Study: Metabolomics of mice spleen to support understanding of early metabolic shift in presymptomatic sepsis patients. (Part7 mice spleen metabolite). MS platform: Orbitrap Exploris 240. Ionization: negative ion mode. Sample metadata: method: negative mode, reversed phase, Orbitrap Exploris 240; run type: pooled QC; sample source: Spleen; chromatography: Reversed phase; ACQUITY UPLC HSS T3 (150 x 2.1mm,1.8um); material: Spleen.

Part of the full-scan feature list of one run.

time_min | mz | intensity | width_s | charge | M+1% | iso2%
1.55 | 199.072 | 1.4e6 | 2 | - | - | -
1.55 | 216.099 | 1.3e6 | 3 | 1 | 10 | -
1.55 | 88.040 | 1.2e6 | 3 | - | - | -
1.55 | 219.099 | 9.4e5 | 3 | - | - | -
1.55 | 383.077 | 9.4e5 | 2 | - | - | -
1.55 | 191.050 | 8.7e5 | 2 | - | - | -
1.55 | 185.057 | 7.5e5 | 3 | - | - | -
1.55 | 233.078 | 7.2e5 | 3 | - | - | -
1.55 | 229.083 | 6.8e5 | 2 | - | - | -
1.55 | 177.034 | 5.3e5 | 2 | - | - | -
1.56 | 226.996 | 1.1e7 | 3 | 1 | 7 | 33
1.56 | 305.013 | 7.1e6 | 4 | 1 | 9 | 2
1.56 | 112.986 | 5.7e6 | 5 | 1 | 2 | 1
1.56 | 173.009 | 5.7e6 | 3 | 1 | 6 | 1
1.56 | 99.009 | 2.4e6 | 3 | 1 | 5 | -
1.56 | 347.026 | 1.5e6 | 3 | 1 | 14 | -
1.56 | 191.020 | 1.4e6 | 3 | 1 | 7 | -
1.56 | 129.019 | 1.2e6 | 3 | 1 | 4 | -
1.56 | 142.999 | 9.7e5 | 3 | 1 | 5 | -
1.56 | 111.009 | 9.5e5 | 3 | 1 | 5 | -
1.56 | 254.015 | 8.9e5 | 4 | 1 | 6 | -
1.56 | 202.079 | 8.0e5 | 4 | 1 | 12 | -
1.56 | 208.986 | 7.5e5 | 3 | 1 | 7 | 30
1.56 | 365.036 | 7.2e5 | 3 | 1 | 13 | -
1.56 | 287.002 | 6.2e5 | 5 | 1 | 12 | -
1.56 | 229.048 | 5.5e5 | 3 | - | - | -
1.57 | 253.131 | 3.6e6 | 3 | 1 | 12 | -
1.58 | 166.018 | 9.3e6 | 4 | 1 | 5 | 4
1.58 | 358.045 | 6.9e5 | 3 | 1 | 10 | -
1.59 | 133.014 | 2.6e6 | 3 | 1 | 4 | -
1.62 | 275.089 | 2.1e6 | 3 | 1 | 10 | 2
1.74 | 225.897 | 1.7e6 | 10 | 1 | 3 | 31
1.74 | 215.869 | 1.4e6 | 9 | 1 | 2 | 61
1.74 | 135.902 | 1.3e6 | 11 | 1 | 1 | 32
1.74 | 125.873 | 1.2e6 | 9 | 1 | 2 | 61
1.76 | 132.868 | 5.4e5 | 6 | - | - | -
1.78 | 235.926 | 1.7e6 | 12 | 1 | 6 | 2
1.78 | 230.115 | 1.1e6 | 3 | 1 | 9 | -
1.78 | 178.978 | 1.0e6 | 13 | 1 | 4 | 12
1.78 | 206.973 | 9.5e5 | 12 | 1 | 5 | 2
1.78 | 207.931 | 5.6e5 | 12 | 1 | 4 | 4
1.79 | 358.210 | 1.6e6 | 3 | 1 | 14 | -
1.83 | 332.068 | 4.7e6 | 3 | 1 | 13 | 2
1.83 | 378.073 | 1.0e6 | 3 | 1 | 13 | -
1.83 | 288.078 | 9.6e5 | 3 | - | - | -
1.83 | 217.004 | 9.0e5 | 3 | - | - | -
1.83 | 403.141 | 7.1e5 | 2 | - | - | -
1.83 | 262.003 | 6.0e5 | 3 | 1 | 8 | 4
1.84 | 260.994 | 1.3e6 | 4 | - | - | -
1.85 | 145.931 | 1.9e6 | 24 | 1 | 2 | 1
1.91 | 203.104 | 7.6e6 | 3 | 1 | 8 | -
1.91 | 327.969 | 1.3e6 | 3 | 1 | 11 | 60
1.91 | 337.998 | 9.4e5 | 3 | 1 | 11 | 29
1.91 | 348.026 | 8.8e5 | 3 | 1 | 13 | -
1.91 | 173.093 | 6.4e5 | 3 | - | - | -
1.91 | 496.103 | 5.4e5 | 3 | - | - | -
1.92 | 272.173 | 1.1e6 | 3 | 1 | 12 | -
1.99 | 317.937 | 1.2e6 | 4 | 1 | 9 | 58
2.03 | 225.897 | 1.5e6 | 9 | 1 | 4 | 33
2.03 | 215.868 | 1.3e6 | 8 | - | - | -
2.03 | 135.902 | 1.3e6 | 9 | 1 | 1 | -
2.03 | 125.873 | 1.1e6 | 8 | - | - | -
2.03 | 217.866 | 8.2e5 | 8 | 1 | 3 | 16
2.03 | 127.870 | 6.9e5 | 8 | 1 | 3 | 15
2.08 | 174.041 | 7.3e5 | 4 | 1 | 7 | -
2.09 | 89.024 | 1.7e7 | 4 | 1 | 4 | 1
2.09 | 231.967 | 2.2e6 | 4 | 1 | 4 | 1
2.09 | 187.042 | 1.6e6 | 4 | 1 | 6 | -
2.11 | 243.968 | 9.9e5 | 4 | - | - | -
2.12 | 231.099 | 3.0e6 | 3 | 1 | 10 | 1
2.16 | 244.130 | 1.1e6 | 4 | 1 | 9 | -
2.21 | 217.119 | 3.0e6 | 4 | 1 | 9 | 1
2.21 | 341.984 | 9.1e5 | 4 | 1 | 12 | 63
2.21 | 352.013 | 6.2e5 | 4 | 1 | 13 | 30
2.26 | 306.050 | 9.1e5 | 4 | 1 | 11 | 2
2.30 | 215.869 | 1.2e6 | 7 | - | - | -
2.30 | 125.873 | 1.1e6 | 7 | - | - | -
2.30 | 217.866 | 7.7e5 | 7 | 1 | 3 | 16
2.31 | 145.931 | 2.0e6 | 8 | - | - | -
2.31 | 135.902 | 1.6e6 | 7 | - | - | -
2.34 | 396.012 | 2.4e6 | 3 | 1 | 17 | 7
2.34 | 145.931 | 2.0e6 | 46 | - | - | -
2.34 | 292.966 | 1.6e6 | 4 | - | - | -
2.34 | 231.932 | 1.2e6 | 6 | - | - | -
2.34 | 187.942 | 1.1e6 | 5 | - | - | -
2.34 | 442.017 | 8.1e5 | 3 | 1 | 18 | 11
2.34 | 148.044 | 6.9e5 | 3 | 1 | 6 | 5
2.46 | 178.978 | 9.7e5 | 121 | - | - | -
2.48 | 258.182 | 2.1e6 | 4 | 1 | 13 | 1
2.48 | 306.077 | 1.7e6 | 4 | 1 | 10 | 4
2.48 | 112.986 | 1.3e6 | 40 | - | - | -
2.49 | 68.996 | 7.7e5 | 8 | - | - | -
2.51 | 111.020 | 5.8e5 | 4 | 1 | 4 | -
2.55 | 207.837 | 5.8e5 | 35 | 1 | 2 | 32
2.55 | 205.840 | 5.8e5 | 34 | - | - | -
2.64 | 128.035 | 8.3e5 | 4 | 1 | 7 | -
2.64 | 252.900 | 8.0e5 | 4 | - | - | -
2.64 | 262.929 | 7.5e5 | 4 | 1 | 7 | 33
2.64 | 254.897 | 5.2e5 | 4 | - | - | -
2.72 | 258.182 | 3.2e6 | 5 | 1 | 12 | 1
2.73 | 206.973 | 8.0e5 | 121 | 1 | 6 | -
2.78 | 267.146 | 1.6e6 | 4 | 1 | 13 | 1
2.86 | 215.869 | 2.0e6 | 50 | 1 | 2 | 61
2.86 | 125.873 | 1.6e6 | 35 | - | - | -
2.86 | 127.870 | 1.0e6 | 35 | - | - | -
2.86 | 100.934 | 8.3e5 | 3 | - | - | -
3.05 | 245.114 | 1.2e6 | 5 | 1 | 10 | 1
3.09 | 187.109 | 2.4e6 | 5 | 1 | 8 | 1
3.09 | 332.031 | 7.4e5 | 4 | 1 | 11 | -
3.09 | 322.003 | 7.1e5 | 4 | 1 | 10 | 31
3.18 | 135.902 | 1.8e6 | 43 | 1 | 1 | 1
3.18 | 145.931 | 1.6e6 | 7 | - | - | -
3.19 | 125.873 | 1.5e6 | 14 | 1 | 3 | -
3.24 | 135.902 | 1.8e6 | 9 | - | - | -
3.35 | 242.078 | 1.4e6 | 5 | 1 | 9 | 1
3.35 | 112.986 | 1.0e6 | 34 | - | - | -
3.35 | 68.996 | 5.3e5 | 25 | - | - | -
3.42 | 100.934 | 9.4e5 | 3 | - | - | -
3.42 | 205.840 | 5.7e5 | 24 | - | - | -
3.42 | 207.837 | 5.6e5 | 24 | 1 | 3 | 31
3.46 | 215.869 | 1.8e6 | 25 | 1 | 2 | 64
3.46 | 125.873 | 1.5e6 | 26 | - | - | -
3.46 | 127.870 | 9.8e5 | 25 | - | - | -
3.50 | 112.986 | 6.5e5 | 4 | - | - | -
3.52 | 135.902 | 1.9e6 | 41 | - | - | -
3.52 | 227.894 | 7.3e5 | 26 | 1 | 4 | -
3.53 | 235.926 | 2.3e6 | 116 | - | - | -
3.53 | 207.931 | 8.1e5 | 118 | - | - | -
3.54 | 112.986 | 8.1e5 | 5 | - | - | -
3.56 | 173.093 | 1.8e6 | 4 | 1 | 7 | -
3.64 | 112.986 | 6.3e5 | 7 | - | - | -
3.71 | 225.897 | 2.2e6 | 28 | - | - | -
3.78 | 244.130 | 1.0e6 | 6 | 1 | 11 | -
3.79 | 167.021 | 5.8e5 | 5 | 1 | 5 | -
3.83 | 145.931 | 2.4e6 | 45 | - | - | -
3.84 | 360.099 | 2.1e6 | 3 | 1 | 15 | 2
3.84 | 275.010 | 1.7e6 | 4 | - | - | -
3.84 | 112.986 | 1.1e6 | 13 | - | - | -
3.84 | 406.104 | 6.0e5 | 3 | 1 | 14 | -
3.95 | 225.897 | 2.2e6 | 10 | 1 | 3 | 33
3.95 | 215.869 | 1.8e6 | 9 | 1 | 2 | 65
3.95 | 197.902 | 5.7e5 | 10 | - | - | -
3.96 | 125.873 | 1.5e6 | 9 | 1 | 3 | 64
3.96 | 137.899 | 5.7e5 | 47 | 1 | 3 | -
4.03 | 285.073 | 9.7e5 | 4 | - | - | -
4.03 | 187.109 | 8.1e5 | 5 | 1 | 8 | -
4.19 | 406.104 | 2.5e6 | 6 | 1 | 17 | 3
4.19 | 491.194 | 2.5e6 | 5 | 1 | 25 | 4
4.19 | 276.018 | 1.7e6 | 5 | 1 | 9 | 3
4.19 | 445.188 | 1.4e6 | 5 | 1 | 23 | 3
4.19 | 576.283 | 8.0e5 | 3 | 1 | 31 | 5
4.20 | 360.099 | 6.0e6 | 6 | 1 | 17 | 2
4.20 | 316.109 | 1.1e6 | 6 | 1 | 14 | 1
4.20 | 231.020 | 1.1e6 | 7 | - | - | -
4.20 | 265.989 | 9.2e5 | 5 | 1 | 8 | 33
4.23 | 275.010 | 2.1e6 | 9 | - | - | -
4.25 | 145.931 | 2.9e6 | 10 | 1 | 2 | 1
4.26 | 225.897 | 1.7e6 | 11 | 1 | 4 | 32
4.26 | 135.902 | 1.5e6 | 10 | 1 | 1 | 33
4.26 | 215.868 | 7.3e5 | 5 | - | - | -
4.26 | 125.873 | 6.9e5 | 4 | - | - | -
4.26 | 207.931 | 6.4e5 | 12 | 1 | 4 | 3
4.26 | 217.866 | 5.2e5 | 4 | - | - | -
4.27 | 235.926 | 2.9e6 | 11 | 1 | 5 | 2
4.29 | 217.119 | 1.0e6 | 4 | 1 | 10 | -
4.31 | 274.973 | 5.6e5 | 3 | 1 | 7 | -
4.32 | 135.031 | 5.3e6 | 3 | 1 | 5 | -
4.34 | 286.189 | 1.0e6 | 3 | 1 | 12 | -
4.35 | 206.973 | 9.6e5 | 12 | 1 | 5 | -
4.38 | 125.873 | 5.4e5 | 5 | - | - | -
4.39 | 178.978 | 7.5e5 | 12 | - | - | -
4.42 | 226.083 | 9.6e5 | 3 | 1 | 7 | -
4.42 | 272.089 | 7.2e5 | 3 | 1 | 10 | -
4.42 | 244.130 | 5.6e5 | 3 | 1 | 9 | -
4.43 | 217.119 | 2.4e7 | 3 | 1 | 10 | 1
4.43 | 262.087 | 3.7e6 | 3 | 1 | 10 | 4
4.43 | 231.932 | 2.3e6 | 5 | - | - | -
4.43 | 187.942 | 1.9e6 | 5 | - | - | -
4.43 | 267.099 | 1.6e6 | 3 | 1 | 13 | -
4.43 | 180.067 | 1.4e6 | 3 | 1 | 11 | -
4.43 | 435.246 | 1.2e6 | 3 | - | - | -
4.43 | 187.109 | 1.1e6 | 3 | 1 | 10 | -
4.43 | 582.280 | 6.3e5 | 3 | 1 | 35 | -
4.44 | 68.996 | 1.5e6 | 13 | 1 | 1 | -
4.45 | 286.189 | 2.8e6 | 3 | 1 | 13 | -
4.45 | 336.168 | 9.1e5 | 3 | 1 | 18 | -
4.45 | 708.380 | 8.6e5 | 3 | 2 | 75 | -
4.45 | 381.189 | 7.3e5 | 3 | - | - | -
4.47 | 205.065 | 1.8e6 | 3 | 1 | 6 | 4
4.49 | 219.081 | 1.6e6 | 3 | 1 | 8 | 3
4.49 | 267.146 | 1.1e6 | 3 | 1 | 12 | -
4.50 | 308.162 | 1.1e6 | 3 | 1 | 14 | -
4.52 | 611.145 | 1.9e6 | 3 | 1 | 27 | 14
4.52 | 464.263 | 5.4e5 | 3 | 1 | 24 | -
4.53 | 277.086 | 1.6e6 | 3 | 1 | 10 | -
4.54 | 247.962 | 6.8e5 | 3 | - | - | -
4.54 | 237.934 | 6.6e5 | 3 | 1 | 4 | 34
4.57 | 225.897 | 5.3e5 | 9 | 1 | 3 | 31
4.58 | 151.026 | 1.1e7 | 3 | 1 | 6 | -
4.58 | 245.114 | 2.5e6 | 4 | 1 | 10 | -
4.58 | 265.019 | 7.3e5 | 3 | 1 | 9 | -
4.59 | 759.439 | 1.5e6 | 3 | 1 | 40 | -
4.60 | 258.146 | 2.3e6 | 3 | 1 | 11 | -
4.61 | 295.094 | 1.7e6 | 3 | 1 | 12 | -
4.62 | 243.062 | 1.9e7 | 3 | 1 | 10 | 1
4.62 | 357.055 | 1.2e7 | 4 | 1 | 13 | 2
4.62 | 279.039 | 1.1e7 | 3 | 1 | 10 | 30
4.62 | 112.986 | 7.1e6 | 6 | 1 | 2 | -
4.62 | 231.135 | 5.2e6 | 3 | 1 | 10 | 1
4.62 | 475.205 | 4.2e6 | 3 | 1 | 23 | -
4.62 | 289.068 | 2.8e6 | 3 | 1 | 12 | -
4.62 | 306.058 | 2.1e6 | 3 | 1 | 9 | 2
4.62 | 281.114 | 8.4e5 | 3 | 1 | 18 | -
4.62 | 202.079 | 7.3e5 | 3 | 1 | 15 | -
4.62 | 200.056 | 6.8e5 | 3 | - | - | -
4.62 | 525.184 | 6.8e5 | 3 | - | - | -
4.63 | 387.985 | 1.0e6 | 4 | 1 | 13 | -
4.63 | 463.151 | 9.0e5 | 3 | 1 | 15 | -
4.63 | 336.060 | 6.9e5 | 3 | 1 | 9 | -
4.63 | 367.927 | 5.9e5 | 4 | 1 | 12 | 64
4.63 | 377.956 | 5.3e5 | 4 | 1 | 12 | 30
4.64 | 219.081 | 1.3e6 | 3 | 1 | 7 | 3
4.65 | 330.061 | 7.7e5 | 3 | - | - | -
4.67 | 245.114 | 1.7e7 | 3 | 1 | 10 | 1
4.67 | 336.168 | 1.7e6 | 3 | 1 | 16 | 1
4.67 | 622.380 | 1.4e6 | 3 | 1 | 34 | -
4.67 | 276.102 | 5.3e5 | 3 | 1 | 12 | -
4.69 | 146.939 | 1.1e6 | 240 | 1 | 3 | -
4.70 | 258.146 | 3.3e6 | 3 | 1 | 12 | -
4.70 | 765.894 | 7.5e5 | 3 | 2 | 94 | -
4.72 | 320.065 | 6.0e6 | 3 | 1 | 11 | 2
4.72 | 793.433 | 8.6e5 | 3 | 2 | 92 | -
4.74 | 566.306 | 3.0e6 | 3 | 1 | 28 | 6
4.74 | 258.182 | 1.1e6 | 3 | 1 | 14 | -
4.75 | 408.202 | 6.0e5 | 3 | 1 | 15 | 26
4.76 | 231.135 | 9.9e6 | 3 | 1 | 11 | -
4.76 | 292.167 | 3.5e6 | 3 | 1 | 16 | 1
4.76 | 376.057 | 1.2e6 | 3 | 1 | 15 | -
4.76 | 366.029 | 1.2e6 | 3 | 1 | 12 | 28
4.76 | 356.000 | 9.0e5 | 3 | 1 | 19 | 64
4.76 | 187.109 | 8.6e5 | 3 | - | - | -
4.76 | 249.091 | 6.7e5 | 3 | - | - | -
4.76 | 552.166 | 5.3e5 | 2 | - | - | -
4.81 | 321.049 | 1.5e6 | 3 | 1 | 11 | -
4.82 | 337.044 | 7.9e5 | 3 | 1 | 11 | -
4.82 | 396.189 | 7.7e5 | 3 | 1 | 19 | -
4.85 | 225.897 | 8.0e5 | 17 | - | - | -
4.85 | 135.902 | 6.8e5 | 17 | 1 | 2 | 31
4.86 | 309.109 | 8.7e5 | 3 | 1 | 16 | -
4.87 | 461.227 | 3.0e6 | 3 | 1 | 22 | 4
4.89 | 304.152 | 1.9e6 | 3 | 1 | 13 | -
4.93 | 259.130 | 3.9e6 | 3 | 1 | 12 | -
4.94 | 580.322 | 2.1e6 | 3 | 1 | 30 | 6
4.94 | 616.298 | 1.8e6 | 3 | 1 | 28 | 33
4.94 | 341.060 | 1.8e6 | 3 | 1 | 14 | -
4.94 | 626.327 | 1.7e6 | 3 | 1 | 30 | 7
4.94 | 227.067 | 9.4e5 | 3 | 1 | 6 | -
4.94 | 263.044 | 6.5e5 | 3 | - | - | -
4.94 | 371.990 | 6.1e5 | 3 | 1 | 14 | -
4.95 | 251.104 | 9.8e5 | 3 | 1 | 11 | -
4.96 | 469.206 | 7.9e5 | 3 | 1 | 25 | -
5.00 | 850.947 | 6.4e5 | 3 | 2 | 101 | -
5.01 | 237.088 | 4.3e6 | 3 | 1 | 13 | -
5.01 | 289.104 | 6.1e5 | 3 | - | - | -
5.02 | 201.124 | 5.5e6 | 3 | 1 | 10 | -
5.02 | 320.092 | 1.5e6 | 3 | 1 | 11 | 4
5.02 | 346.047 | 1.1e6 | 3 | 1 | 13 | -
5.02 | 261.109 | 6.3e5 | 3 | - | - | -
5.02 | 336.018 | 6.3e5 | 3 | - | - | -
5.03 | 286.188 | 7.4e6 | 3 | 1 | 12 | 1
5.05 | 259.130 | 6.6e6 | 3 | 1 | 11 | -
5.06 | 267.074 | 2.2e7 | 3 | 1 | 11 | 1
5.06 | 381.066 | 5.9e6 | 3 | 1 | 14 | 2
5.06 | 320.173 | 2.6e6 | 3 | 1 | 14 | 2
5.06 | 535.155 | 1.7e6 | 3 | 1 | 24 | -
5.06 | 325.108 | 1.4e6 | 3 | - | - | -
5.06 | 330.069 | 1.3e6 | 3 | 1 | 9 | -
5.06 | 303.050 | 1.0e6 | 3 | 1 | 12 | 32
5.10 | 625.161 | 7.6e5 | 3 | 1 | 26 | 15
5.10 | 272.162 | 5.5e5 | 3 | 1 | 14 | -
5.12 | 282.084 | 2.5e6 | 3 | 1 | 10 | -
5.12 | 267.099 | 6.4e5 | 3 | 1 | 13 | -
5.12 | 396.077 | 5.6e5 | 3 | - | - | -
5.13 | 187.109 | 1.9e6 | 3 | 1 | 8 | -
5.13 | 330.167 | 1.3e6 | 3 | 1 | 15 | -
5.14 | 201.124 | 8.1e6 | 3 | 1 | 9 | -
5.14 | 492.145 | 7.1e5 | 3 | - | - | -
5.14 | 502.174 | 5.3e5 | 2 | - | - | -
5.15 | 346.047 | 1.5e6 | 3 | 1 | 14 | -
5.15 | 336.018 | 1.1e6 | 3 | 1 | 11 | 32
5.15 | 325.990 | 6.7e5 | 3 | - | - | -
5.16 | 278.115 | 2.3e6 | 3 | 1 | 12 | -
5.18 | 471.294 | 1.3e6 | 3 | 1 | 24 | -
5.20 | 251.079 | 1.0e7 | 3 | 1 | 10 | 1
5.20 | 274.141 | 1.7e6 | 3 | 1 | 12 | -
5.20 | 310.118 | 1.4e6 | 3 | 1 | 12 | 33
5.20 | 388.134 | 8.2e5 | 3 | 1 | 12 | -
5.20 | 396.001 | 5.8e5 | 3 | - | - | -
5.23 | 360.071 | 1.6e6 | 3 | 1 | 11 | -
5.24 | 402.113 | 5.4e5 | 3 | 1 | 15 | -
5.25 | 187.109 | 8.2e6 | 3 | 1 | 8 | 1
5.25 | 332.031 | 1.1e6 | 3 | 1 | 12 | -
5.25 | 322.003 | 8.4e5 | 3 | 1 | 8 | 30
5.25 | 311.974 | 7.5e5 | 3 | - | - | -
5.25 | 464.113 | 7.2e5 | 3 | - | - | -
5.26 | 266.090 | 9.7e6 | 3 | 1 | 11 | 1
5.26 | 533.187 | 7.5e5 | 2 | - | - | -
5.26 | 380.082 | 6.5e5 | 3 | 1 | 12 | -
5.27 | 281.114 | 8.4e5 | 3 | 1 | 15 | -
5.27 | 667.281 | 7.6e5 | 3 | 1 | 36 | 8
5.30 | 225.897 | 6.0e5 | 5 | 1 | 3 | 36
5.30 | 135.902 | 5.6e5 | 16 | - | - | -
5.31 | 251.104 | 1.9e6 | 3 | 1 | 13 | -
5.33 | 215.140 | 1.7e7 | 3 | 1 | 11 | 1
5.33 | 360.062 | 1.7e6 | 2 | 1 | 16 | -
5.33 | 530.205 | 1.4e6 | 3 | 1 | 23 | -
5.33 | 431.288 | 1.3e6 | 3 | 1 | 23 | -
5.33 | 520.176 | 1.2e6 | 3 | 1 | 31 | 30
5.33 | 350.034 | 1.2e6 | 3 | 1 | 14 | 32
5.33 | 340.005 | 6.8e5 | 3 | - | - | -
5.33 | 700.347 | 6.4e5 | 3 | - | - | -
5.34 | 328.152 | 1.3e6 | 3 | 1 | 14 | 2
5.35 | 344.076 | 1.1e7 | 3 | 1 | 13 | 2
5.35 | 360.072 | 2.5e6 | 2 | 1 | 13 | -
5.35 | 283.068 | 1.5e6 | 3 | 1 | 11 | -
5.35 | 373.173 | 6.9e5 | 3 | - | - | -
5.36 | 414.272 | 7.3e5 | 3 | 1 | 16 | -
5.36 | 309.109 | 6.6e5 | 3 | 1 | 16 | -
5.37 | 292.130 | 4.5e6 | 3 | 1 | 15 | -
5.37 | 475.243 | 2.2e6 | 3 | 1 | 23 | 4
5.37 | 511.219 | 6.7e5 | 3 | 1 | 21 | 29
5.37 | 589.236 | 6.1e5 | 3 | 1 | 27 | -
5.37 | 289.104 | 6.0e5 | 3 | 1 | 13 | -
5.37 | 521.248 | 5.9e5 | 3 | 1 | 29 | 8
5.38 | 536.787 | 1.8e6 | 3 | 2 | 58 | -
5.38 | 146.939 | 1.2e6 | 24 | - | - | -
5.39 | 380.082 | 6.8e5 | 3 | 1 | 15 | -
5.41 | 292.167 | 8.8e5 | 3 | 1 | 15 | -
5.42 | 225.897 | 6.7e5 | 8 | - | - | -
5.42 | 135.902 | 6.1e5 | 5 | - | - | -
5.44 | 265.119 | 2.1e6 | 3 | 1 | 15 | 1
5.44 | 335.065 | 1.9e6 | 3 | 1 | 13 | -
5.46 | 336.157 | 1.4e6 | 3 | 1 | 17 | -
5.46 | 296.100 | 6.7e5 | 3 | 1 | 13 | -
5.46 | 395.017 | 6.0e5 | 3 | 1 | 13 | -
5.47 | 279.099 | 1.1e7 | 3 | 1 | 14 | 2
5.51 | 286.177 | 8.5e5 | 3 | 1 | 13 | -
5.53 | 277.060 | 1.5e7 | 3 | 1 | 11 | 32
5.53 | 129.019 | 2.5e6 | 3 | 1 | 6 | -
5.53 | 172.122 | 1.8e6 | 3 | 1 | 8 | -
5.53 | 513.129 | 1.1e6 | 3 | 1 | 24 | 6
5.53 | 318.052 | 9.5e5 | 3 | 1 | 13 | -
5.53 | 217.119 | 8.8e5 | 3 | 1 | 13 | -
5.53 | 85.030 | 8.0e5 | 3 | - | - | -
5.53 | 414.212 | 6.4e5 | 3 | - | - | -
5.53 | 444.168 | 6.2e5 | 3 | - | - | -
5.53 | 445.175 | 5.3e5 | 3 | 1 | 20 | -
5.54 | 241.083 | 2.7e7 | 3 | 1 | 11 | 1
5.54 | 287.089 | 1.7e7 | 3 | 1 | 12 | 2
5.54 | 112.986 | 1.1e7 | 6 | 1 | 2 | -
5.54 | 355.076 | 7.7e6 | 4 | 1 | 13 | 2
5.54 | 304.079 | 9.9e5 | 5 | 1 | 11 | -
5.54 | 202.079 | 7.3e5 | 6 | 1 | 13 | -
5.55 | 386.005 | 1.4e6 | 5 | 1 | 13 | 3
5.55 | 375.977 | 8.6e5 | 5 | 1 | 17 | 32
5.56 | 505.079 | 1.1e6 | 2 | 1 | 28 | -
5.56 | 436.118 | 6.3e5 | 3 | 1 | 43 | -
5.56 | 320.173 | 6.0e5 | 3 | - | - | -
5.57 | 406.162 | 8.1e5 | 3 | 1 | 23 | -
5.58 | 428.068 | 3.4e6 | 3 | - | - | -
5.58 | 164.072 | 3.4e6 | 3 | 1 | 10 | -
5.58 | 593.147 | 1.7e6 | 3 | 1 | 34 | 9
5.58 | 429.074 | 1.7e6 | 3 | 1 | 20 | 11
5.58 | 474.073 | 1.4e6 | 3 | 1 | 24 | 4
5.58 | 489.203 | 1.3e6 | 3 | 1 | 21 | -
5.58 | 310.002 | 1.1e6 | 4 | 1 | 14 | 4
5.58 | 712.221 | 1.0e6 | 2 | 1 | 57 | 16
5.58 | 547.142 | 8.1e5 | 3 | 1 | 43 | -
5.58 | 697.347 | 7.8e5 | 3 | 1 | 36 | -
5.58 | 695.312 | 7.4e5 | 3 | 1 | 35 | -
5.58 | 445.120 | 6.8e5 | 3 | 1 | 21 | -
5.58 | 299.973 | 6.7e5 | 4 | 1 | 10 | 33
5.58 | 419.047 | 5.4e5 | 3 | - | - | -
5.59 | 247.112 | 1.0e7 | 3 | 1 | 11 | 4
5.59 | 511.108 | 1.3e6 | 3 | 1 | 27 | -
5.59 | 630.182 | 8.8e5 | 3 | 1 | 42 | -
5.59 | 495.232 | 8.4e5 | 2 | - | - | -
5.60 | 521.286 | 2.3e6 | 3 | 1 | 27 | 33
5.60 | 308.994 | 1.1e6 | 5 | - | - | -
5.60 | 392.035 | 9.4e5 | 3 | 1 | 15 | -
5.61 | 286.177 | 1.7e6 | 3 | 1 | 15 | -
5.61 | 145.931 | 1.3e6 | 13 | - | - | -
5.61 | 599.303 | 1.2e6 | 3 | 1 | 28 | 6
5.61 | 548.305 | 1.1e6 | 3 | 1 | 25 | -
5.61 | 485.310 | 1.1e6 | 3 | 1 | 24 | -
5.61 | 531.315 | 9.5e5 | 3 | 1 | 29 | -
5.63 | 178.978 | 5.8e5 | 16 | - | - | -
5.63 | 135.902 | 5.3e5 | 5 | - | - | -
5.65 | 201.124 | 1.9e6 | 3 | 1 | 10 | -
5.66 | 293.114 | 2.0e6 | 3 | 1 | 17 | -
